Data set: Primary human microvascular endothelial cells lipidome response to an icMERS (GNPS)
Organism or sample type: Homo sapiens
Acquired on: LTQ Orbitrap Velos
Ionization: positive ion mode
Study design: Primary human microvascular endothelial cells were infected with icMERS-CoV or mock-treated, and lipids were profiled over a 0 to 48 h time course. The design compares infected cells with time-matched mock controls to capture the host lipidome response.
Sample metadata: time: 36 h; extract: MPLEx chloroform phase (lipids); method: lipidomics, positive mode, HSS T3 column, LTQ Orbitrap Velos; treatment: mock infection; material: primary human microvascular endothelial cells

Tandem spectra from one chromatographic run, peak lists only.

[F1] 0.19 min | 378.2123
# > 15 %
92.9833; 95.1136; 97.0795; 101.0648; 107.1075; 111.0138; 114.8842; 122.9699; 137.0865; 141.1048; 142.1436; 151.1290; 155.0363; 157.0304; 159.1341; 168.9146; 172.8825; 213.9442; 215.1748; 248.0501; 270.9777; 280.1073; 288.9014; 297.1974; 303.8712; 315.3482; 316.3064; 327.1883; 333.1800; 335.0462; 342.3182; 343.3102; 355.0883; 360.1773; 361.1746; 363.2633

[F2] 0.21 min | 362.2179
# > 15 %
97.1118; 99.0885; 113.0543; 130.8846; 232.1739; 299.0895; 317.0784; 327.1157; 345.0296
# ≤ 15 %
95.0638; 111.1372; 115.1577; 123.0619; 127.0181; 140.9924; 156.8004; 181.1362; 183.1207; 187.1823; 231.0482; 257.0447; 258.2307; 264.7314; 266.9724; 277.1179; 278.1856; 286.9912; 288.1684; 289.9490; 295.3228; 298.1226; 303.2401; 326.1434; 329.9313; 334.1686; 346.9401

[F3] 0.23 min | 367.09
# > 15 %
308.9796; 339.9964; 349.2934
# ≤ 15 %
111.0399; 123.1222; 133.1488; 139.0807; 145.1136; 167.1106; 185.2058; 212.8675; 235.0113; 237.0667; 240.2287; 241.2030; 246.9913; 251.1043; 260.9384; 267.2187; 269.0271; 269.9852; 279.1549; 292.2017; 293.1564; 295.2360; 303.3019; 304.9995; 307.0701; 307.9963; 311.2070; 320.3062; 323.3265; 328.9348; 331.2599; 332.2964; 340.8656

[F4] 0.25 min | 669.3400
# > 15 %
295.3140; 339.8810; 652.3020
# ≤ 15 %
135.1175; 154.9993; 195.0721; 223.2444; 277.3231; 294.3443; 354.2064; 367.3215; 405.1704; 439.6833; 440.8662; 453.2396; 481.3821; 493.4048; 505.7844; 513.2012; 552.2368; 595.6503; 607.6075; 608.6265; 615.7152; 624.9783; 649.8183; 650.9038; 655.6388

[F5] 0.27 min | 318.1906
# > 15 %
98.9399; 113.0564; 157.0368; 301.1604
# ≤ 15 %
68.9012; 81.0876; 83.1121; 95.1212; 97.1363; 109.1173; 122.9873; 124.9774; 127.1405; 136.9699; 153.1666; 165.1207; 169.1004; 171.1864; 185.0915; 188.0614; 202.0810; 203.1083; 207.1073; 209.1239; 224.8876; 227.0951; 238.9481; 255.1225; 257.2044; 258.2812; 260.0783; 273.2595; 276.0313; 276.8353; 283.2208; 300.2216

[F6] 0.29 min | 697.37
# > 15 %
305.2280; 323.2738; 678.9633; 680.2691
# ≤ 15 %
172.0312; 216.8313; 241.7626; 246.8824; 291.8755; 296.0805; 322.0685; 338.6751; 339.8001; 389.3055; 500.5287; 502.0855; 512.6673; 515.9348; 527.5895; 534.7916; 562.9485; 593.0262; 609.2297; 630.6981; 632.9348; 636.8411; 638.1760; 638.9980; 643.0551; 661.2670; 677.5721

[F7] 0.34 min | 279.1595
# > 15 %
149.0285; 205.1117; 261.2008
# ≤ 15 %
95.9406; 99.0534; 125.1405; 133.0692; 136.0572; 137.9175; 141.0995; 144.9947; 155.0868; 161.1415; 163.0305; 165.1163; 166.0794; 167.0160; 173.1224; 175.0947; 179.1087; 181.1186; 182.9594; 189.0488; 191.0916; 192.2218; 203.0691; 204.1380; 219.1960; 221.1862; 223.0448; 233.2599; 235.2349; 238.0107; 243.1369; 251.7910; 262.1252

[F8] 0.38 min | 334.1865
# > 15 %
95.0817; 101.0789; 111.0510; 113.1306; 114.9375; 149.1423; 150.9414; 161.0811; 165.1748; 168.9918; 170.9958; 177.8393; 179.0630; 183.2367; 192.1183; 231.0068; 232.0153; 245.0640; 246.2964; 253.2247; 260.2484; 271.0561; 288.2424; 289.2204; 316.1510; 317.1883
# ≤ 15 %
127.0149; 138.0789; 146.0927; 147.1187; 152.9915; 167.2066; 271.9849; 273.1371; 292.2076; 306.2651

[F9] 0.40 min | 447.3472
# > 15 %
99.0532; 289.1490; 307.1983; 429.1434; 430.3451; 431.3108
# ≤ 15 %
83.0831; 123.8676; 140.1400; 149.1309; 166.8992; 168.9663; 189.1236; 208.0206; 212.2171; 287.9136; 327.3572; 329.3265; 335.3320; 341.9491; 349.3790; 355.0865; 356.0878; 366.3930; 367.3664; 373.2278; 384.2554; 385.2504; 386.4138; 387.2375; 388.4575; 393.3239; 402.1930; 403.1876; 404.0726; 412.3629

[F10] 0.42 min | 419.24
# > 15 %
85.0069; 91.0299; 98.9944; 127.0431; 148.9233; 157.0761; 167.1426; 179.0668; 212.1116; 225.2083; 227.0753; 270.8875; 275.1655; 288.2938; 293.2291; 299.2503; 317.3033; 320.7667; 322.0018; 340.0122; 342.3553; 345.1401; 355.2517; 356.2178; 361.0984; 363.1743; 371.9051; 373.1320; 374.1463; 375.0593; 377.1487; 378.8365; 383.2415; 401.3520; 402.0646; 402.9354

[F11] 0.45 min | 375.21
# > 15 %
122.9879; 124.0634; 129.0605; 252.2330; 270.3391; 276.9320; 292.3229; 293.2341; 295.2885; 297.2782; 312.1637; 315.0558; 316.3401; 329.0633; 331.2956; 334.8837; 339.2166; 340.3181; 345.0753; 357.1453; 358.2589; 359.8242
# ≤ 15 %
78.9831; 128.0343; 131.0234; 155.1853; 167.0015; 235.2453; 263.0205; 278.3000; 298.2024; 318.0493; 319.1840; 332.3882; 368.0354; 373.1217

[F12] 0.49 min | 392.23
# > 15 %
99.0581; 113.0788; 149.0614; 150.1428; 280.2813; 308.1968; 357.1763; 374.3060; 375.0819
# ≤ 15 %
71.9698; 97.0481; 111.0853; 115.0429; 125.0401; 137.0372; 156.8290; 166.8618; 185.1249; 226.9297; 228.0844; 253.2757; 262.2401; 271.0280; 279.1942; 291.8661; 297.1036; 299.2191; 300.2552; 301.3651; 316.8790; 329.2647; 332.2669; 333.0546; 345.9637; 347.3021; 348.1111

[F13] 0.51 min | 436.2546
# > 15 %
96.9510; 99.0288; 101.0096; 114.9138; 125.1413; 157.0572; 204.9417; 209.1332; 212.8811; 215.2574; 220.2098; 232.1236; 236.1768; 279.1049; 294.2733; 295.2325; 306.1993; 322.3287; 333.0082; 335.1622; 336.2809; 358.1588; 362.2614; 369.2281; 373.3956; 376.1295; 377.2197; 378.1567; 391.2572; 392.3929; 393.3463; 395.1297; 401.2866; 417.9272; 419.0154
# ≤ 15 %
419.6854

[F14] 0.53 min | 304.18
# > 15 %
99.1096; 241.0354; 285.9703; 287.1460
# ≤ 15 %
73.0739; 111.1075; 126.9106; 130.1118; 140.8938; 151.1963; 165.1796; 167.0177; 169.1618; 174.9726; 185.2108; 199.1908; 200.9766; 209.1878; 213.1679; 216.2258; 217.9846; 221.2598; 222.0262; 226.1932; 229.1606; 231.9594; 243.1272; 251.2307; 258.0819; 259.1097; 260.8764; 264.1711; 269.1573

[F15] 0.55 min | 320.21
# > 15 %
97.0872; 113.1147; 115.0584; 156.9234; 173.0507; 187.1733; 245.3022; 257.1532; 275.1624; 278.1958; 285.1042; 302.2122; 303.1376
# ≤ 15 %
93.0427; 94.9579; 99.0112; 100.9865; 111.0851; 124.8530; 139.1211; 143.0376; 150.9814; 158.9958; 161.0780; 169.2119; 188.1817; 194.0572; 221.1327; 223.1575; 227.1001; 229.0691; 242.9866; 277.1374; 278.9799; 284.3553; 293.1202

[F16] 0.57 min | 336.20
# > 15 %
95.0403; 97.0811; 109.0669; 111.1091; 113.0145; 115.0784; 124.9117; 130.9414; 141.0795; 200.9646; 217.0154; 242.8878; 260.7894; 273.1768; 276.0081; 290.0205; 291.1355; 294.1921; 300.2778; 318.1964; 319.2070
# ≤ 15 %
79.0549; 81.0744; 93.1023; 101.0224; 121.0353; 171.1322; 179.2117; 197.0325; 233.2942; 246.9142; 278.0414; 308.3062; 320.1329

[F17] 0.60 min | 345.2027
# > 15 %
283.1397; 301.0783; 327.9654; 329.1104
# ≤ 15 %
94.9468; 97.0898; 110.1495; 121.0909; 123.1114; 153.0161; 155.0439; 166.9788; 179.0351; 181.1867; 183.0571; 190.1211; 192.1187; 193.0477; 216.2175; 225.0504; 230.9875; 248.7690; 251.2671; 253.2604; 254.0345; 258.9247; 267.1353; 272.1255; 287.1020; 288.8513; 295.1459; 300.1534; 302.1475; 303.1831; 311.2114; 337.7473

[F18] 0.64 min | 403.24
# > 15 %
243.2832; 271.2523; 283.1664; 288.8884; 305.0719; 329.3000; 333.0562; 345.2408; 347.2804; 358.2344; 360.9846; 372.9134; 384.2776; 385.3105; 386.1653; 387.0027
# ≤ 15 %
110.0017; 138.0011; 141.0707; 143.0505; 175.0751; 182.1615; 207.0496; 211.0558; 223.0937; 224.0440; 237.1048; 293.2592; 311.2728; 315.1060; 340.0521; 343.1003; 349.2036; 358.9974; 367.3963; 368.1488

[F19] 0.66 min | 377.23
# > 15 %
331.3861; 333.2863; 341.2453; 359.1644; 360.2118
# ≤ 15 %
97.1002; 109.1226; 113.0714; 123.0284; 137.0597; 139.0646; 147.0880; 149.0377; 170.1288; 179.2281; 187.1749; 196.0725; 205.1245; 223.1188; 250.3008; 257.0314; 264.2187; 281.1042; 285.2375; 286.9506; 289.1461; 295.2194; 299.2183; 313.2990; 314.3031; 316.3881; 317.1485; 330.2854; 332.2891; 334.0535; 342.3972

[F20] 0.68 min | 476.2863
# > 15 %
127.1179; 209.2622; 232.9655; 255.1556; 319.1553; 347.3476; 361.3245; 379.1130; 414.1167; 415.3006; 417.1676; 419.0883; 432.1806; 432.9981; 441.2014; 442.3549; 443.2059; 447.1004; 459.2382; 460.2444
# ≤ 15 %
115.0916; 130.9703; 137.1030; 168.9890; 207.2011; 253.1189; 291.3273; 325.0497; 335.1118; 358.7932; 389.3851; 400.9125; 433.6866; 435.8733; 449.2353; 458.5456

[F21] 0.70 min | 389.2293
# > 15 %
123.1455; 260.0675; 306.2381; 327.3003; 330.2602; 345.1219; 355.2300; 372.1798; 373.2249
# ≤ 15 %
99.0560; 102.0245; 109.0991; 110.8803; 113.0327; 139.0318; 141.1400; 153.1421; 157.1378; 163.1447; 165.1095; 179.0258; 187.1041; 227.1076; 239.1507; 243.1339; 285.0162; 292.1780; 293.1214; 326.6660; 329.1767; 331.0112; 333.0511; 337.0291; 345.9461; 346.8031; 362.4121

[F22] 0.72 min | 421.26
# > 15 %
99.0416; 155.0991; 169.1198; 267.2806; 333.2801; 347.3164; 361.1403; 362.1132; 363.1641; 376.2775; 376.9955; 403.2790; 404.3083
# ≤ 15 %
112.1196; 141.0926; 154.1913; 158.1512; 177.1292; 188.1477; 251.2195; 253.1876; 270.2838; 273.2574; 291.1900; 299.3689; 301.0411; 319.3059; 323.1208; 334.1151; 349.0470; 357.3300; 370.0253; 372.7824; 386.3621; 402.1327; 409.1854

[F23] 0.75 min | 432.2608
# > 15 %
275.2398; 288.3000; 289.3404; 293.1118; 344.9749; 370.3194; 373.0740; 375.3211; 377.4022; 397.6764; 415.3508; 416.2802
# ≤ 15 %
99.1082; 139.1673; 155.0875; 169.9900; 171.1843; 172.0442; 211.2027; 249.3101; 250.1264; 254.0866; 260.1375; 269.2468; 303.1822; 313.2388; 323.0601; 335.4158; 340.9214; 352.3955; 361.2013; 369.3871; 388.3506; 389.3040; 399.4649; 403.2868

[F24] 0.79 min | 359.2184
# > 15 %
137.1729; 181.1683; 214.9503; 218.9958; 239.9951; 261.1542; 271.0984; 299.1744; 314.1140; 341.0963; 342.1230
# ≤ 15 %
99.0472; 115.0097; 117.0429; 126.0360; 135.1780; 142.8863; 151.0966; 155.1895; 165.1771; 169.0366; 180.0348; 211.2183; 212.1013; 241.1743; 247.2338; 249.0946; 285.1173; 287.0986; 295.3555; 296.3008; 301.2563; 313.1748; 316.3245; 323.0401; 325.1992

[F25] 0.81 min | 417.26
# > 15 %
122.9054; 287.1465; 318.9335; 319.9533; 326.9703; 329.3297; 340.4030; 356.8990; 359.0583; 359.9345; 361.2881; 372.4355; 373.1344; 374.9890; 381.3264; 382.1995; 399.2443; 400.2469
# ≤ 15 %
120.0376; 127.0826; 137.1167; 171.0742; 227.2012; 242.8988; 255.1279; 263.2787; 269.2037; 289.2660; 294.2451; 310.9565; 312.7843; 314.3099; 354.3546; 357.8809; 366.2589; 391.1699

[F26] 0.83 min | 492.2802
# > 15 %
151.0570; 166.8653; 171.1304; 215.0576; 225.1317; 237.2701; 265.2530; 275.1512; 362.8814; 376.9717; 381.3835; 389.4368; 399.2271; 404.9637; 433.2155; 433.9042; 434.7993; 448.2734; 455.0641; 475.0571; 476.2474
# ≤ 15 %
121.1520; 170.0268; 233.2337; 279.1906; 284.9917; 323.2387; 324.3296; 343.3226; 364.2691; 395.4058; 403.6757; 406.1069; 431.1863; 435.9451; 448.8772

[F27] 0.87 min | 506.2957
# > 15 %
109.1414; 113.0699; 127.0845; 137.0430; 140.9591; 142.0798; 165.1691; 229.1154; 243.1945; 247.1850; 253.1530; 260.1701; 262.1458; 263.2117; 274.1100; 353.0563; 363.1562; 376.2125; 385.3074; 396.3187; 401.3906; 413.3418; 417.0774; 421.5073; 425.2115; 430.2716; 443.3853; 446.1626; 453.1629; 455.2166; 461.5054; 470.4551; 471.3175; 487.0119; 488.1161; 489.0911

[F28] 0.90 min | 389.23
# > 15 %
291.0781; 326.3111; 329.2419; 371.2018; 372.2104
# ≤ 15 %
95.1332; 113.0699; 130.1155; 133.1367; 161.1219; 163.9708; 168.1322; 169.1241; 170.1191; 187.1104; 217.1989; 240.1848; 241.1349; 259.1980; 259.8163; 264.1196; 269.1222; 277.1819; 301.0654; 306.7962; 311.1595; 314.2245; 317.3051; 326.9636; 343.3739; 345.2028; 347.1923; 353.1930; 355.3981; 360.9563; 372.9760

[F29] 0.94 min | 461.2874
# > 15 %
99.1086; 141.0663; 149.1470; 256.1910; 288.8842; 297.2854; 303.3730; 307.2177; 341.1712; 362.9682; 373.2526; 376.7458; 400.8943; 416.3813; 417.2149; 425.7680; 434.9734; 443.1115; 444.3497
# ≤ 15 %
171.1158; 179.2125; 179.9260; 197.9041; 269.2487; 274.9246; 300.7659; 321.3363; 325.2249; 345.2736; 380.3647; 383.3176; 387.3682; 399.0216; 403.0178; 426.4149; 445.3421

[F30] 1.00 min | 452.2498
# > 15 %
99.1114; 111.0644; 284.1135; 289.3076; 311.1555; 312.3708; 354.8031; 364.3451; 390.4018; 396.9373; 417.1750; 417.9257; 434.2888; 435.2449; 443.4492
# ≤ 15 %
97.1047; 115.0159; 141.1461; 157.1380; 169.0826; 191.2101; 208.1951; 213.2426; 244.0956; 245.2737; 248.1611; 275.1848; 280.2781; 322.2007; 336.1055; 353.1700; 365.1104; 389.1795; 392.3417; 395.2700; 420.4026
